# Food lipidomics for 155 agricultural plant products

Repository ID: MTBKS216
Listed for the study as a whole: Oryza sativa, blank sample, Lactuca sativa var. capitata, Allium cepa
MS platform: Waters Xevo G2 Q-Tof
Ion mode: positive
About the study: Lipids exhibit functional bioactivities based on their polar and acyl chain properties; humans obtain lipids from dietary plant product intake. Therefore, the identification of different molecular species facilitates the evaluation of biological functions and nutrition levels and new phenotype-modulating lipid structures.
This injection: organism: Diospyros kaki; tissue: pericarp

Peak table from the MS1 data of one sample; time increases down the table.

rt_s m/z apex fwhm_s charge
461 1056.294 9.4e2 6 1
461 882.760 7.6e2 7 1
461 582.440 5.7e2 7 -
461 714.503 5.3e2 6 -
461 984.813 5.0e2 8 -
461 939.770 3.7e2 8 -
463 900.707 9.7e2 5 -
463 897.784 9.6e2 10 -
463 1055.286 6.4e2 8 -
463 915.687 5.3e2 6 -
463 1024.842 5.2e2 4 -
463 898.772 5.0e2 7 -
464 1010.838 7.0e2 6 1
464 780.698 6.0e2 9 -
464 680.617 3.8e2 6 -
465 149.027 5.5e2 7 -
465 782.685 4.7e2 7 -
465 682.638 3.6e2 9 -
466 768.703 6.6e2 8 -
466 856.735 5.6e2 7 -
466 1010.812 4.9e2 9 -
466 279.160 3.9e2 7 -
466 995.333 3.7e2 5 -
467 1213.946 8.7e2 5 -
467 860.764 5.3e2 5 -
467 762.605 3.2e2 6 -
468 950.753 7.9e2 5 -
468 996.329 4.3e2 6 -
468 139.128 3.8e2 9 -
469 950.767 5.9e2 9 1
469 807.635 4.4e2 6 -
469 823.670 4.0e2 9 -
469 885.672 9.4e2 3 -
469 789.654 7.7e2 7 -
469 685.623 6.3e2 6 1
469 849.685 6.0e2 6 -
469 752.590 4.1e2 10 -
470 810.687 4.2e2 5 -
470 807.725 4.1e2 5 -
470 672.634 3.7e2 9 -
470 938.723 3.4e2 3 -
472 772.593 1.1e3 8 -
472 1238.987 1.0e3 8 -
472 887.792 8.8e2 9 1
472 771.610 8.5e2 7 -
472 706.645 4.5e2 4 -
472 646.607 4.3e2 6 -
473 190.960 7.5e2 7 -
473 794.700 7.0e2 6 -
473 711.635 5.1e2 7 -
473 960.812 4.4e2 8 -
473 751.584 4.2e2 11 -
473 635.553 3.7e2 8 -
474 900.777 9.4e2 8 -
474 884.769 8.3e2 7 -
474 1212.979 4.5e2 4 1
474 781.663 3.3e2 8 -
475 806.646 7.6e2 12 -
475 777.604 5.9e2 7 -
475 745.675 5.2e2 4 -
475 941.801 4.4e2 6 -
475 769.720 4.1e2 12 -
475 155.119 3.5e2 4 -
475 1036.858 3.4e2 8 -
475 1048.848 3.4e2 9 -
476 714.496 5.0e2 10 -
476 1000.855 4.1e2 7 -
476 392.291 3.8e2 9 -
476 207.161 3.4e2 19 -
476 986.822 6.1e2 8 -
476 885.771 4.7e2 2 -
477 899.777 9.1e2 8 -
477 149.022 7.4e2 15 -
477 167.034 4.0e2 11 -
478 899.788 7.3e2 7 -
478 1022.821 5.2e2 9 -
479 924.780 9.0e2 4 -
479 901.740 5.8e2 5 -
479 924.836 5.1e2 5 -
479 793.616 4.4e2 6 -
479 925.810 5.4e2 4 -
479 966.799 4.6e2 5 -
479 967.815 3.8e2 5 -
479 950.802 3.4e2 3 -
480 111.092 6.1e2 13 -
480 967.833 4.2e2 4 -
481 111.095 4.9e2 5 -
481 796.734 7.2e2 8 -
481 806.637 5.0e2 3 -
481 670.597 3.8e2 2 -
481 1003.826 3.4e2 2 -
481 671.614 3.2e2 2 -
481 149.025 6.4e2 6 -
481 837.701 5.1e2 1 -
482 782.731 8.6e2 4 -
482 783.726 8.2e2 7 -
482 924.794 7.0e2 9 -
482 861.763 6.5e2 8 -
482 806.675 6.1e2 3 -
482 874.796 5.2e2 2 -
482 848.772 7.4e2 1 -
482 863.775 4.1e2 4 -
482 155.119 3.5e2 7 -
482 805.717 3.4e2 2 -
482 822.737 7.9e2 2 1
482 188.958 7.2e2 16 -
482 427.370 4.1e2 7 -
482 207.154 5.5e2 1 -
482 889.805 5.1e2 3 -
482 862.745 4.3e2 6 -
483 794.711 7.4e2 2 -
483 807.651 6.3e2 4 -
483 777.612 5.9e2 5 -
483 849.770 3.7e2 2 -
483 886.788 3.2e2 2 -
483 643.587 7.3e2 6 -
483 823.751 4.9e2 4 -
483 775.690 4.4e2 3 -
483 672.624 4.0e2 2 1
483 165.132 3.9e2 5 -
483 851.712 3.9e2 5 -
483 167.034 3.8e2 3 -
484 859.751 1.0e3 4 -
484 701.660 9.7e2 5 -
484 171.145 6.0e2 5 -
484 151.122 4.5e2 9 -
484 788.698 4.1e2 5 -
484 761.602 3.5e2 6 -
485 1129.310 8.7e2 6 1
485 761.617 8.5e2 7 -
485 806.623 7.0e2 7 -
485 1128.315 6.5e2 4 -
485 672.630 5.4e2 3 -
485 729.647 4.7e2 5 -
485 860.776 3.5e2 4 -
485 774.695 7.1e2 6 -
485 391.276 6.5e2 6 -
485 884.778 5.6e2 7 -
485 301.218 3.3e2 10 -
486 1240.989 8.8e2 5 1
486 698.644 7.4e2 6 -
486 1326.201 5.2e2 5 -
487 804.624 8.2e2 7 -
487 875.773 5.6e2 5 -
487 171.151 4.2e2 5 -
487 888.823 3.3e2 7 -
487 754.669 9.5e2 7 1
487 804.642 9.1e2 8 -
487 1070.357 7.1e2 5 -
487 1352.221 6.6e2 4 -
487 689.577 6.3e2 5 -
487 183.149 5.0e2 5 -
487 814.719 5.0e2 4 -
487 111.091 4.5e2 11 -
487 740.669 4.3e2 4 -
487 338.336 4.2e2 7 -
488 809.732 4.8e2 5 -
488 688.643 4.8e2 6 -
488 926.803 3.6e2 8 -
488 924.772 3.4e2 2 -
489 884.764 7.7e2 10 -
489 800.710 6.9e2 6 -
489 169.132 8.9e2 12 -
489 782.603 4.2e2 4 -
490 728.685 4.2e2 3 -
490 915.817 4.2e2 3 -
491 885.770 6.5e2 2 -
491 139.123 5.7e2 5 -
491 849.756 5.2e2 4 -
491 171.148 4.7e2 3 -
491 893.723 3.8e2 3 -
491 1023.898 3.2e2 2 -
491 821.645 6.2e2 8 -
491 837.682 5.0e2 3 -
491 1015.823 4.2e2 5 -
491 440.358 3.3e2 3 -
491 967.828 1.0e3 3 -
491 820.635 5.9e2 4 -
491 894.714 5.3e2 4 -
491 191.182 3.7e2 1 -
491 167.039 3.5e2 2 -
491 931.771 3.4e2 4 -
491 808.732 1.1e3 7 -
491 170.131 9.3e2 8 -
491 1007.863 5.2e2 4 -
491 924.812 5.0e2 1 -
491 835.767 4.9e2 6 -
491 761.629 4.7e2 4 -
491 822.758 3.9e2 4 -
492 147.931 9.5e2 17 -
492 807.624 5.8e2 3 -
492 771.531 5.0e2 4 -
492 773.534 3.8e2 7 -
492 838.693 3.7e2 9 -
492 994.867 3.7e2 4 -
492 169.135 7.8e2 16 -
492 808.643 5.5e2 8 -
492 775.597 5.1e2 3 -
492 824.739 4.2e2 4 -
492 852.710 3.8e2 2 -
492 1033.830 3.7e2 4 -
492 279.154 3.3e2 2 -
492 794.735 3.2e2 4 -
493 902.798 3.9e2 8 -
493 409.385 1.0e3 3 -
493 710.674 6.2e2 6 -
493 791.640 5.6e2 3 -
493 916.822 5.2e2 7 -
493 795.594 5.0e2 5 -
493 165.126 4.8e2 7 -
493 125.107 4.8e2 8 -
494 893.687 7.1e2 7 -
494 391.324 5.2e2 15 -
495 798.748 4.4e2 8 -
495 928.810 3.7e2 7 -
496 807.659 7.6e2 10 -
496 835.752 7.3e2 6 -
496 942.828 6.3e2 7 -
496 409.378 6.2e2 5 -
496 943.834 6.1e2 7 -
496 902.817 3.7e2 7 -
496 114.092 3.7e2 7 -
496 992.842 3.6e2 6 1
496 822.658 3.4e2 8 -
497 1038.853 9.8e2 7 1
497 1020.828 5.4e2 11 -
497 151.117 3.9e2 8 -
497 1024.833 3.6e2 5 -
497 1006.825 3.3e2 7 -
498 1030.811 7.5e2 3 -
498 904.749 4.3e2 5 -
498 927.826 4.0e2 7 -
499 129.103 3.8e2 6 -
499 190.958 8.4e2 13 -
499 822.735 7.3e2 6 -
499 1064.880 4.5e2 10 -
499 158.156 4.4e2 2 -
500 673.624 5.0e2 4 -
500 171.151 4.2e2 4 -
500 1032.839 3.9e2 2 -
500 1047.847 9.5e2 6 -
500 279.162 6.4e2 7 -
500 838.775 4.9e2 7 -
500 801.631 4.2e2 5 -
500 1006.843 3.8e2 5 -
500 1030.847 1.0e3 4 -
500 1048.833 5.8e2 7 -
500 427.369 4.6e2 2 -
500 1049.850 4.5e2 10 -
500 167.036 4.0e2 10 -
500 1243.048 3.8e2 3 -
500 795.620 3.7e2 6 -
501 147.928 7.6e2 3 -
501 409.391 7.3e2 7 -
501 1243.010 6.7e2 2 1
501 889.800 5.5e2 4 -
501 782.640 3.6e2 11 -
501 801.612 4.5e2 7 -
501 536.439 4.5e2 3 -
501 1005.827 4.4e2 4 -
501 836.751 3.7e2 2 -
502 111.091 5.5e2 2 -
502 775.738 3.8e2 3 -
502 993.837 3.6e2 3 -
502 1050.848 3.6e2 7 1
502 199.169 3.2e2 6 -
502 149.025 6.7e2 5 -
502 893.708 5.2e2 7 -
502 1055.844 4.4e2 5 -
502 926.816 4.0e2 2 -
502 865.810 3.7e2 1 -
502 809.750 3.7e2 3 -
502 1040.860 3.2e2 2 -
502 170.130 1.0e3 6 -
502 775.598 9.7e2 1 -
502 128.107 5.9e2 3 -
502 802.613 4.6e2 3 -
502 1032.844 3.2e2 3 -
502 804.657 8.2e2 5 -
502 1047.862 8.2e2 3 -
502 1038.862 5.2e2 1 -
502 976.798 4.4e2 1 -
502 427.381 4.1e2 3 -
503 795.633 6.1e2 2 -
503 887.787 3.5e2 2 -
503 797.742 6.1e2 3 -
503 167.035 5.0e2 2 -
503 1030.850 4.1e2 2 -
503 704.618 1.1e3 3 -
503 1031.858 6.6e2 2 -
503 1033.840 4.8e2 2 -
503 704.631 6.6e2 7 -
503 1065.852 4.1e2 1 -
504 851.778 4.7e2 2 -
504 890.777 4.4e2 1 -
504 838.785 4.1e2 1 -
504 1218.032 3.9e2 1 -
504 804.641 7.6e2 4 -
504 338.341 5.7e2 2 -
504 865.791 4.9e2 2 1
504 279.166 3.4e2 2 -
504 301.210 3.2e2 2 -
504 1022.836 9.8e2 2 -
504 409.381 8.2e2 3 -
504 993.782 7.0e2 4 -
504 705.626 4.4e2 3 -
504 950.842 3.9e2 4 -
504 894.694 3.2e2 5 -
505 860.763 7.4e2 4 1
505 1039.854 6.6e2 2 -
505 1031.814 4.6e2 2 -
505 1206.342 3.9e2 1 -
505 787.612 3.8e2 2 -
505 190.947 3.3e2 2 -
505 925.796 3.3e2 3 -
505 155.117 3.4e2 4 -
505 1202.342 5.6e2 5 -
505 878.788 4.3e2 2 -
505 219.175 3.5e2 2 -
505 924.825 3.5e2 3 -
505 427.374 5.0e2 1 -
505 992.806 3.3e2 1 -
505 1038.843 3.2e2 3 -
506 877.797 6.1e2 2 -
506 853.722 5.2e2 2 1
506 1244.362 3.9e2 2 -
506 993.800 5.2e2 3 -
506 1033.834 5.1e2 3 -
506 302.219 4.7e2 1 -
506 183.147 4.3e2 14 -
506 862.797 3.4e2 5 -
506 749.643 3.4e2 3 -
506 1203.338 9.8e2 4 1
506 147.934 7.7e2 1 -
506 864.789 7.1e2 2 -
506 129.100 4.2e2 2 -
506 151.118 3.6e2 2 -
506 860.767 5.1e2 3 -
506 1040.880 3.9e2 3 -
507 994.864 9.1e2 5 1
507 1015.823 6.4e2 3 -
507 805.613 5.9e2 3 -
507 811.765 5.4e2 4 1
507 1217.987 3.9e2 5 -
507 1030.836 3.9e2 2 -
507 111.092 3.8e2 5 -
507 1207.336 3.4e2 1 -
507 821.675 3.2e2 2 -
507 762.618 5.3e2 2 -
507 793.651 3.4e2 3 -
508 886.784 8.3e2 4 -
508 851.792 6.8e2 5 -
508 902.817 3.3e2 2 -
508 824.773 3.3e2 2 -
508 171.148 5.4e2 3 -
508 796.727 3.2e2 6 -
508 207.155 3.4e2 3 -
508 1244.018 5.5e2 1 -
508 392.289 3.4e2 2 -
509 147.928 6.1e2 2 -
509 964.835 4.6e2 3 -
509 151.129 3.6e2 2 -
509 1038.846 7.6e2 3 -
509 170.126 6.4e2 2 -
509 1080.871 5.8e2 5 -
509 1079.873 5.0e2 2 -
509 952.837 4.4e2 3 -
509 854.716 3.6e2 3 -
509 950.822 3.4e2 3 -
509 1030.832 9.3e2 2 -
509 1031.812 7.8e2 1 -
509 822.643 6.1e2 1 1
509 391.273 5.6e2 2 -
509 887.806 4.6e2 2 -
509 170.130 1.1e3 4 1
509 777.619 7.6e2 2 -
509 888.800 4.5e2 4 -
509 163.113 4.4e2 5 -
509 1006.860 3.8e2 1 -
510 1143.368 6.4e2 2 1
510 781.607 5.6e2 4 -
510 804.653 1.1e3 1 -
510 1046.834 9.5e2 6 -
510 781.633 9.1e2 2 -
510 1081.900 3.5e2 3 -
510 801.622 6.2e2 2 -
510 391.320 5.9e2 3 -
510 917.829 4.5e2 5 -
510 536.432 4.2e2 11 -
510 151.123 4.0e2 5 -
510 1020.775 9.7e2 3 -
510 994.827 9.2e2 6 -
510 761.624 9.0e2 3 -
511 811.758 9.1e2 8 -
511 1105.884 7.0e2 1 -
511 1030.861 5.7e2 7 -
511 823.760 4.2e2 1 -
511 1019.804 3.8e2 3 -
511 804.640 1.0e3 6 -
511 823.661 4.9e2 6 -
